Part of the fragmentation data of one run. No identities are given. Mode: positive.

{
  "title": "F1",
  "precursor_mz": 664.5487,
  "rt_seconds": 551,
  "peak_mz": [115.113, 173.153, 656.502, 117.089, 658.467, 655.997, 298.741, 662.846, 661.512, 175.135, 337.102, 560.668, 445.319, 662.514],
  "relInt": [1000, 1000, 859, 769, 769, 718, 616, 487, 449, 410, 410, 410, 384, 384]
}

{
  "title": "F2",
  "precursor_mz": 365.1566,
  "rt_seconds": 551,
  "peak_mz": [214.961, 179.092, 192.950, 151.094, 197.975],
  "relInt": [1000, 955, 955, 864, 818]
}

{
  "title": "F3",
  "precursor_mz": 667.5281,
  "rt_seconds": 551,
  "peak_mz": [665.009, 664.509, 665.514, 117.090, 666.014, 657.002, 115.112, 173.153, 298.739, 231.198, 313.192, 405.312, 658.468, 658.970],
  "relInt": [1000, 784, 437, 144, 134, 100, 98, 91, 82, 81, 70, 69, 69, 67]
}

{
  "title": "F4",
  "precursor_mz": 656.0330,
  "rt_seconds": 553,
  "peak_mz": [173.153, 298.740, 233.174, 115.112, 327.760, 231.192, 356.787, 175.133, 289.236, 269.719, 299.242, 270.217, 300.239, 347.281],
  "relInt": [1000, 771, 660, 536, 516, 477, 451, 360, 340, 314, 294, 288, 262, 255]
}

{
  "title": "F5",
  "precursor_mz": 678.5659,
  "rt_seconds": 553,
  "peak_mz": [365.136, 337.107, 675.466, 674.975, 366.144, 115.110, 676.469, 676.941, 292.302, 309.210, 675.844, 473.839, 107.966, 252.185],
  "relInt": [1000, 914, 701, 641, 624, 385, 256, 205, 196, 196, 196, 188, 179, 179]
}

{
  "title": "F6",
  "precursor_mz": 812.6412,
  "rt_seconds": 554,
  "peak_mz": [810.119, 809.617, 810.620, 811.119, 173.154, 115.112, 117.091, 231.195],
  "relInt": [1000, 631, 325, 190, 93, 64, 58, 45]
}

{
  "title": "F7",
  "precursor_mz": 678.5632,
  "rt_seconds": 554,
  "peak_mz": [365.136, 675.480, 674.977, 675.973, 337.103, 115.112, 173.154, 676.472, 671.021, 666.974, 366.144, 511.896, 675.305, 299.262],
  "relInt": [1000, 890, 809, 743, 551, 390, 360, 324, 250, 228, 206, 199, 199, 191]
}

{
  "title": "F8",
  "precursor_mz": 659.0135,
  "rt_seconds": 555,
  "peak_mz": [656.000, 656.498, 656.998, 173.153, 269.720, 231.197, 117.092, 289.237, 243.178, 115.111, 233.175, 298.738, 272.197, 657.506],
  "relInt": [1000, 807, 421, 402, 375, 364, 323, 232, 210, 204, 178, 153, 140, 123]
}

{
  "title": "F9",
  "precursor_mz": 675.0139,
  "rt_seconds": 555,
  "peak_mz": [666.459, 337.107, 173.156, 671.472, 672.519, 365.133, 671.974, 666.966, 670.530, 671.513, 298.280, 628.099, 655.989, 670.975],
  "relInt": [1000, 827, 724, 672, 655, 603, 534, 517, 500, 500, 448, 448, 431, 431]
}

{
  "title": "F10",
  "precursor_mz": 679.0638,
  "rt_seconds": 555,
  "peak_mz": [677.452, 365.137, 675.478, 337.106, 173.154, 675.978, 115.110, 117.090, 676.973, 231.195, 670.004, 674.986, 233.172, 366.138],
  "relInt": [1000, 582, 559, 500, 396, 391, 318, 255, 236, 227, 227, 205, 164, 164]
}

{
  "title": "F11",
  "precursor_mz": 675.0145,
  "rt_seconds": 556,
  "peak_mz": [365.132, 670.967, 671.480, 337.102, 672.476, 671.961, 115.111, 670.018, 232.186, 672.535, 623.785, 671.741, 174.158, 175.136],
  "relInt": [1000, 724, 629, 581, 400, 362, 352, 333, 295, 286, 276, 276, 267, 267]
}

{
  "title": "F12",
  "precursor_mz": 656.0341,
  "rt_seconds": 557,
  "peak_mz": [173.154, 269.719, 231.196, 298.740, 115.112, 233.174, 117.090, 327.760, 356.783, 289.238, 175.132, 243.172, 270.219, 301.216],
  "relInt": [1000, 570, 526, 405, 384, 350, 331, 314, 246, 203, 170, 164, 162, 158]
}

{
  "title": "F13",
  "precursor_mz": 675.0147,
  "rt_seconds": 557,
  "peak_mz": [671.468, 365.138, 670.972, 671.975, 670.005, 173.155, 115.114, 271.129, 174.160, 231.193, 672.543, 337.108, 117.090, 328.269],
  "relInt": [1000, 762, 703, 703, 564, 525, 515, 406, 376, 366, 356, 317, 307, 277]
}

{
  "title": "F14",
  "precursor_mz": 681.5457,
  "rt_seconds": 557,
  "peak_mz": [679.028, 678.528, 679.528, 365.135, 677.958, 680.028, 678.456, 337.102, 173.153, 670.012, 679.465, 655.993, 366.140, 670.512],
  "relInt": [1000, 937, 454, 181, 161, 155, 148, 115, 106, 89, 62, 61, 56, 56]
}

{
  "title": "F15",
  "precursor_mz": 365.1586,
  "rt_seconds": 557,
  "peak_mz": [121.040, 149.031, 243.099, 327.088, 158.962, 227.056],
  "relInt": [1000, 923, 885, 846, 769, 731]
}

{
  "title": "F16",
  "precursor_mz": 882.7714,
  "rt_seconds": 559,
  "peak_mz": [145.122, 289.237, 146.126, 433.357, 361.292, 866.694, 217.179, 434.360, 290.241, 362.296, 669.477, 506.418, 865.688, 505.419],
  "relInt": [1000, 594, 291, 287, 218, 192, 180, 180, 176, 165, 161, 153, 149, 142]
}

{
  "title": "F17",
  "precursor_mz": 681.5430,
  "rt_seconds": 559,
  "peak_mz": [678.525, 679.025, 679.527, 680.031, 115.111, 365.136, 173.153, 677.953, 337.105, 678.957, 117.090, 678.456, 670.515, 289.237],
  "relInt": [1000, 790, 574, 179, 126, 109, 97, 97, 79, 60, 58, 53, 52, 47]
}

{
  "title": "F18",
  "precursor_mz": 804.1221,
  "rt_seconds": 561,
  "peak_mz": [173.153, 801.603, 801.100, 117.091, 802.098, 115.111, 269.720, 802.608, 175.134, 291.221, 472.861, 231.197, 347.272, 385.799],
  "relInt": [1000, 787, 652, 385, 332, 299, 229, 229, 221, 213, 209, 193, 180, 176]
}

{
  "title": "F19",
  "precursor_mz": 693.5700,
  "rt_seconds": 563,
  "peak_mz": [117.090, 429.280, 688.004, 115.109, 269.721, 299.244, 133.087, 403.889, 116.117, 308.239, 498.689, 175.133, 290.284, 327.754],
  "relInt": [1000, 596, 596, 509, 438, 438, 421, 421, 404, 404, 404, 386, 386, 386]
}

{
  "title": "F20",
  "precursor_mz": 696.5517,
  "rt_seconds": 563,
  "peak_mz": [693.530, 694.035, 694.535, 695.034, 231.192, 115.110, 685.021, 685.523, 173.151, 233.179, 545.370, 175.134, 669.453, 117.089],
  "relInt": [1000, 816, 443, 286, 153, 138, 131, 131, 103, 85, 85, 83, 81, 76]
}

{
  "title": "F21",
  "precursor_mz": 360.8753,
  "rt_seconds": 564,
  "peak_mz": [163.075, 164.078, 105.032, 343.155, 344.161, 192.947, 106.037, 162.930, 275.129, 190.901, 107.969, 165.077],
  "relInt": [1000, 313, 228, 160, 160, 119, 82, 82, 82, 78, 71, 63]
}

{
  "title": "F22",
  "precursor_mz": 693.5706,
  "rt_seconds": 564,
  "peak_mz": [173.151, 685.017, 117.092, 115.112, 686.021, 688.005, 687.496, 685.520, 686.530, 233.174, 175.135, 327.756, 691.513, 174.160],
  "relInt": [1000, 806, 716, 612, 455, 396, 381, 366, 358, 343, 321, 321, 321, 269]
}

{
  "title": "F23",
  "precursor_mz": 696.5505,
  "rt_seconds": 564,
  "peak_mz": [693.530, 694.032, 694.533, 695.032, 173.153, 685.016, 115.112, 685.517, 289.236, 269.718, 686.012],
  "relInt": [1000, 556, 350, 160, 107, 88, 70, 69, 46, 44, 43]
}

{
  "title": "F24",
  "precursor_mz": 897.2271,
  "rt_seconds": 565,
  "peak_mz": [173.153, 814.569, 891.150, 117.091, 231.197, 115.114, 812.594, 233.176, 430.274, 174.155, 175.134, 337.103, 815.585, 895.022],
  "relInt": [1000, 766, 558, 506, 506, 481, 481, 468, 455, 442, 442, 442, 429, 429]
}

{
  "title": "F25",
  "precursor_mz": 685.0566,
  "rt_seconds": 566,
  "peak_mz": [173.154, 231.196, 117.091, 269.722, 115.112, 682.832, 233.176, 405.318, 289.236, 681.885, 235.180, 298.738, 328.261, 241.197],
  "relInt": [1000, 743, 595, 557, 552, 344, 339, 328, 311, 257, 251, 240, 240, 229]
}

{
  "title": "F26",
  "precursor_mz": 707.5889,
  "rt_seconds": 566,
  "peak_mz": [365.135, 704.497, 173.154, 704.993, 703.994, 366.144, 705.501, 117.091, 551.331, 706.003, 243.171, 703.828, 683.433, 689.523],
  "relInt": [1000, 260, 237, 205, 198, 175, 146, 114, 104, 91, 84, 81, 75, 75]
}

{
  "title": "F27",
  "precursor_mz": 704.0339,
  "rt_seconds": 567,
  "peak_mz": [365.137, 702.506, 173.152, 163.077, 366.141, 701.526, 700.498, 700.868, 695.481, 699.994, 396.259, 323.339, 270.715, 481.391],
  "relInt": [1000, 478, 400, 374, 365, 348, 278, 270, 235, 235, 226, 217, 209, 209]
}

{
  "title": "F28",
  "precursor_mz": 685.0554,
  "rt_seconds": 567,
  "peak_mz": [173.153, 231.196, 269.721, 115.112, 298.742, 356.780, 327.762, 117.091, 233.177, 301.220, 243.177, 241.200, 414.824, 330.232],
  "relInt": [1000, 412, 394, 351, 333, 202, 198, 196, 196, 196, 192, 163, 163, 161]
}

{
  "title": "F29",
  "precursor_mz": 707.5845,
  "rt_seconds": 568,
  "peak_mz": [365.136, 703.997, 704.495, 705.002, 366.143, 173.150, 115.112, 175.133, 349.267, 463.364, 705.504, 577.376, 193.148, 679.737],
  "relInt": [1000, 867, 770, 618, 358, 339, 261, 218, 218, 212, 206, 194, 164, 164]
}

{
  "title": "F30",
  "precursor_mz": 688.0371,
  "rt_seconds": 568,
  "peak_mz": [685.522, 685.020, 173.153, 686.023, 231.196, 115.112, 117.091, 298.741, 289.237, 686.517, 269.719, 175.133, 330.239, 301.219],
  "relInt": [1000, 789, 569, 376, 267, 238, 238, 229, 196, 158, 157, 155, 153, 139]
}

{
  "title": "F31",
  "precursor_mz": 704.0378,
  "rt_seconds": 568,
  "peak_mz": [365.134, 700.487, 701.000, 699.990, 701.047, 115.111, 173.154, 693.030, 284.813, 701.208, 701.846, 700.298, 283.262, 309.203],
  "relInt": [1000, 697, 472, 387, 345, 275, 275, 275, 218, 218, 197, 190, 183, 176]
}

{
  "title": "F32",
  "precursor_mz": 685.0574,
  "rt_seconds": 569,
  "peak_mz": [173.154, 231.195, 269.719, 115.111, 117.091, 298.741, 327.764, 289.238, 233.174, 174.155, 175.134, 301.219, 243.176, 405.320],
  "relInt": [1000, 599, 471, 415, 386, 386, 284, 276, 254, 232, 226, 201, 191, 183]
}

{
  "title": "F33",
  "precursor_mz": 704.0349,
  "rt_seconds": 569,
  "peak_mz": [699.991, 365.136, 115.112, 700.488, 173.153, 702.506, 366.142, 700.997, 117.092, 701.539, 695.971, 696.490, 638.404, 700.875],
  "relInt": [1000, 956, 664, 627, 447, 428, 329, 286, 273, 236, 211, 211, 205, 199]
}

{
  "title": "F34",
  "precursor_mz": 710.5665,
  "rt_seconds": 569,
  "peak_mz": [708.048, 707.548, 708.552, 709.051, 365.136, 707.480, 707.978, 366.138, 706.978, 173.151, 699.041, 685.528, 685.018],
  "relInt": [1000, 710, 317, 156, 127, 85, 83, 82, 62, 58, 50, 43, 42]
}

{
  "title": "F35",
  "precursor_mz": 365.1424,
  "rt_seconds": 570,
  "peak_mz": [107.040, 196.965, 348.320, 363.097],
  "relInt": [1000, 1000, 909, 863]
}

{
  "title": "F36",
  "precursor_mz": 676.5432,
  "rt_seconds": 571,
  "peak_mz": [173.154, 365.135, 337.102, 115.111, 231.195, 117.090, 349.260, 289.235, 233.179, 291.218, 523.380, 174.157, 175.132, 176.138],
  "relInt": [1000, 727, 612, 433, 396, 384, 371, 331, 314, 310, 282, 273, 216, 163]
}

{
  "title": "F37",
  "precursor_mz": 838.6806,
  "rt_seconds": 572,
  "peak_mz": [173.155, 117.091, 231.197, 698.985, 233.175, 674.134, 217.084, 118.092, 232.201, 827.608, 369.772, 697.469, 798.060, 422.813],
  "relInt": [1000, 842, 659, 610, 366, 305, 293, 280, 280, 280, 268, 268, 268, 256]
}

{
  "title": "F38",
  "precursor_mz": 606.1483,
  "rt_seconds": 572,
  "peak_mz": [604.130, 599.771, 173.154, 233.171, 214.154, 600.112, 600.439, 603.799, 601.759, 115.111, 602.432, 604.457, 598.453, 598.116],
  "relInt": [1000, 830, 697, 580, 563, 554, 554, 509, 482, 446, 402, 348, 330, 313]
}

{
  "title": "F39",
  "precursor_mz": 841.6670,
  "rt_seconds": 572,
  "peak_mz": [839.135, 838.632, 839.635, 840.132, 698.486, 173.153, 231.193, 562.411, 115.111, 699.487, 298.733, 203.163, 302.209, 487.321],
  "relInt": [1000, 658, 438, 265, 198, 169, 158, 121, 118, 110, 96, 92, 92, 92]
}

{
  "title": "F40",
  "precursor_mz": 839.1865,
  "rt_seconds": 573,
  "peak_mz": [117.091, 173.153, 698.979, 175.128, 837.285, 115.111, 837.362, 641.421, 835.675, 115.075, 233.174, 231.199, 832.591, 229.152],
  "relInt": [1000, 604, 491, 371, 354, 319, 310, 259, 250, 241, 241, 233, 233, 216]
}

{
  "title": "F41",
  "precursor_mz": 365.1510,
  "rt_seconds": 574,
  "peak_mz": [243.100, 163.072, 223.883, 129.991, 285.279, 158.962],
  "relInt": [1000, 756, 556, 444, 444, 422]
}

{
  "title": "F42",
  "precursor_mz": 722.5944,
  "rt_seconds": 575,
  "peak_mz": [720.539, 705.533, 714.045, 175.134, 705.489, 719.707, 192.937, 706.706, 720.692, 299.241, 426.410, 117.089, 173.153, 247.243],
  "relInt": [1000, 930, 930, 837, 745, 721, 651, 651, 651, 605, 582, 535, 535, 535]
}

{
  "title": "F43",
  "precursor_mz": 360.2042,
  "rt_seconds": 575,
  "peak_mz": [163.075, 105.033, 107.966, 164.078, 158.960, 109.971, 163.179, 223.137, 106.041, 215.065, 133.092, 138.977],
  "relInt": [1000, 275, 106, 97, 72, 69, 69, 66, 57, 57, 54, 54]
}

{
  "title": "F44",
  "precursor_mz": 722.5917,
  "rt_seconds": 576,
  "peak_mz": [117.091, 269.718, 174.158, 115.109, 173.155, 706.514, 714.543, 231.199, 328.337, 241.200, 720.902, 175.131, 497.213, 468.298],
  "relInt": [1000, 804, 784, 745, 725, 686, 647, 627, 588, 569, 510, 490, 490, 470]
}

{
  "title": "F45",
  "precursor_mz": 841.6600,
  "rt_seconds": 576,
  "peak_mz": [839.138, 838.635, 839.639, 173.155, 115.113, 840.140, 231.195, 233.176, 369.261, 249.208, 833.092, 838.969, 839.056, 117.090],
  "relInt": [1000, 940, 602, 189, 185, 168, 89, 63, 62, 50, 45, 45, 44, 43]
}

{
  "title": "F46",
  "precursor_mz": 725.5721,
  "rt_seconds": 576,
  "peak_mz": [723.055, 722.551, 723.559, 724.054, 115.111, 173.155, 117.088, 174.155, 722.336, 714.543, 715.039, 119.084, 233.174, 714.039],
  "relInt": [1000, 936, 542, 284, 246, 177, 100, 100, 97, 95, 95, 92, 92, 90]
}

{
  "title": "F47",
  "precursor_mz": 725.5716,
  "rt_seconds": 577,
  "peak_mz": [723.055, 722.552, 723.560, 724.061, 173.154, 714.040, 117.090, 231.193, 233.173, 115.112, 722.212, 723.837, 174.156],
  "relInt": [1000, 877, 484, 196, 127, 69, 63, 57, 57, 50, 50, 42, 40]
}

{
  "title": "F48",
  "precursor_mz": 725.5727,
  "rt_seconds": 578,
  "peak_mz": [723.056, 722.556, 723.556, 724.059, 173.153, 714.546, 233.178, 115.111, 714.039, 715.047, 117.091],
  "relInt": [1000, 902, 510, 167, 89, 73, 61, 60, 52, 50, 47]
}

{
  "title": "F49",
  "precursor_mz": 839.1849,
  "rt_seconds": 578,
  "peak_mz": [173.154, 115.112, 117.091, 231.196, 233.177, 175.135, 185.137, 115.075, 174.157, 291.210, 429.282, 830.117, 619.438, 289.235],
  "relInt": [1000, 778, 764, 585, 406, 344, 344, 321, 226, 217, 203, 203, 193, 175]
}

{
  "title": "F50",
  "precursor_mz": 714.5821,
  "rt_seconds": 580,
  "peak_mz": [173.153, 233.177, 117.093, 298.736, 269.719, 231.195, 115.112, 385.805, 328.268, 175.135, 464.358, 589.937, 711.015, 386.317],
  "relInt": [1000, 964, 671, 623, 518, 506, 447, 424, 412, 376, 353, 353, 353, 341]
}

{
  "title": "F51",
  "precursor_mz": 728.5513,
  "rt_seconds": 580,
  "peak_mz": [725.536, 725.033, 726.035, 726.537, 173.154, 727.037, 429.281],
  "relInt": [1000, 895, 570, 209, 76, 57, 47]
}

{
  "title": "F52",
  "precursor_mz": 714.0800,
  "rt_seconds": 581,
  "peak_mz": [173.154, 231.195, 115.111, 117.090, 298.741, 269.723, 233.172, 327.762, 174.156, 289.236, 270.232, 356.782, 249.202, 385.797],
  "relInt": [1000, 430, 405, 262, 240, 211, 197, 176, 172, 168, 161, 154, 151, 147]
}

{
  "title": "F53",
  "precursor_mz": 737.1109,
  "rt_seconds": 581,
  "peak_mz": [733.519, 734.020, 735.505, 733.016, 734.519, 734.562, 117.092, 175.134, 337.102, 735.313, 115.112, 159.131, 589.892, 680.789],
  "relInt": [1000, 752, 670, 468, 431, 367, 358, 312, 303, 284, 257, 248, 239, 239]
}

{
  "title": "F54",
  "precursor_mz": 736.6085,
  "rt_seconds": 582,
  "peak_mz": [734.014, 733.512, 733.016, 115.111, 173.153, 734.518, 728.042, 735.026, 117.089, 284.810, 385.332, 222.140, 251.182, 670.412],
  "relInt": [1000, 988, 857, 480, 434, 291, 234, 188, 154, 154, 149, 143, 137, 131]
}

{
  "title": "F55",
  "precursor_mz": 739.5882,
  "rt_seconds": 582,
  "peak_mz": [736.567, 737.070, 737.571, 738.072, 737.000, 117.090, 736.506, 173.153, 175.130, 735.489, 736.003, 233.172, 728.045, 737.489],
  "relInt": [1000, 910, 637, 172, 118, 110, 105, 97, 97, 95, 92, 90, 65, 58]
}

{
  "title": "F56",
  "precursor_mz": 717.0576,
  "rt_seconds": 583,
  "peak_mz": [714.037, 714.539, 173.153, 715.039, 117.091, 715.542, 231.196, 233.174, 298.740, 115.111, 327.762, 269.721, 356.783, 289.239],
  "relInt": [1000, 838, 591, 495, 273, 242, 241, 233, 219, 194, 151, 148, 146, 141]
}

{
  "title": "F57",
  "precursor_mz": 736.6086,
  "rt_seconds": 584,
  "peak_mz": [733.519, 733.013, 734.018, 734.522, 173.155, 231.193, 115.111, 714.043, 117.090, 735.017, 289.237, 269.728, 418.326, 116.116],
  "relInt": [1000, 996, 764, 483, 323, 205, 183, 175, 167, 148, 114, 99, 99, 95]
}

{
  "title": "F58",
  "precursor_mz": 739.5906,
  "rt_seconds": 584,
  "peak_mz": [737.071, 736.569, 737.572, 735.994, 738.069, 736.997, 736.500, 173.154, 117.090, 735.495, 291.210, 728.063, 736.697, 714.535],
  "relInt": [1000, 782, 620, 229, 159, 153, 116, 92, 90, 74, 62, 59, 56, 54]
}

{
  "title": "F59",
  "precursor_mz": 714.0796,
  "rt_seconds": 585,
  "peak_mz": [173.153, 231.196, 269.718, 298.739, 115.111, 117.091, 174.157, 233.177, 270.222, 356.782, 289.239, 327.758, 301.218, 330.239],
  "relInt": [1000, 703, 537, 468, 440, 297, 272, 267, 263, 249, 228, 221, 184, 182]
}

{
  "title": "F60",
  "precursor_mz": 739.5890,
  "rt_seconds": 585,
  "peak_mz": [736.568, 737.071, 737.572, 738.069, 736.503, 173.154, 735.505, 735.997, 728.558, 115.112, 117.091, 233.171, 737.006, 735.446],
  "relInt": [1000, 1000, 552, 340, 201, 141, 124, 116, 77, 64, 57, 55, 55, 53]
}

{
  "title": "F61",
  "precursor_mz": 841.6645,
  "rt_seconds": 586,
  "peak_mz": [839.138, 838.637, 839.639, 840.144, 173.153, 231.195, 115.112, 174.158, 233.174],
  "relInt": [1000, 815, 475, 223, 164, 92, 55, 42, 41]
}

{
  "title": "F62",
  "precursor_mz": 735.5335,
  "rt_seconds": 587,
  "peak_mz": [733.519, 733.016, 734.024, 173.155, 732.552, 271.129, 725.003, 443.266, 191.934, 731.933, 733.157, 107.968, 714.053, 733.453],
  "relInt": [1000, 699, 447, 226, 91, 66, 66, 58, 47, 47, 47, 46, 46, 46]
}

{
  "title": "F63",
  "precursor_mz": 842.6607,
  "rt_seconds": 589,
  "peak_mz": [841.114, 839.138, 839.635, 838.635, 840.137, 173.153, 115.113, 231.195, 840.644, 233.176, 289.238],
  "relInt": [1000, 670, 537, 477, 223, 178, 148, 80, 64, 62, 50]
}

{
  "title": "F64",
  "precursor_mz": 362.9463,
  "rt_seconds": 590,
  "peak_mz": [163.073, 164.077, 158.964, 105.031, 243.098, 267.174, 107.962, 106.035, 306.319, 226.951],
  "relInt": [1000, 518, 500, 438, 342, 184, 175, 167, 167, 149]
}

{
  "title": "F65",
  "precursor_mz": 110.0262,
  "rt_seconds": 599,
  "peak_mz": [99.012, 90.006, 100.012, 90.904, 98.931, 77.001, 92.005, 98.014, 101.013, 97.015, 98.961],
  "relInt": [1000, 407, 389, 354, 221, 212, 195, 195, 186, 168, 168]
}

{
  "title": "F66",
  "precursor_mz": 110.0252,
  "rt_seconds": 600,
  "peak_mz": [99.014, 98.960, 101.010, 97.069, 98.016, 100.954, 100.011],
  "relInt": [1000, 597, 371, 355, 355, 339, 242]
}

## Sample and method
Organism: Homo sapiens
MS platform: maXis
Sample: material: skin swab
Study: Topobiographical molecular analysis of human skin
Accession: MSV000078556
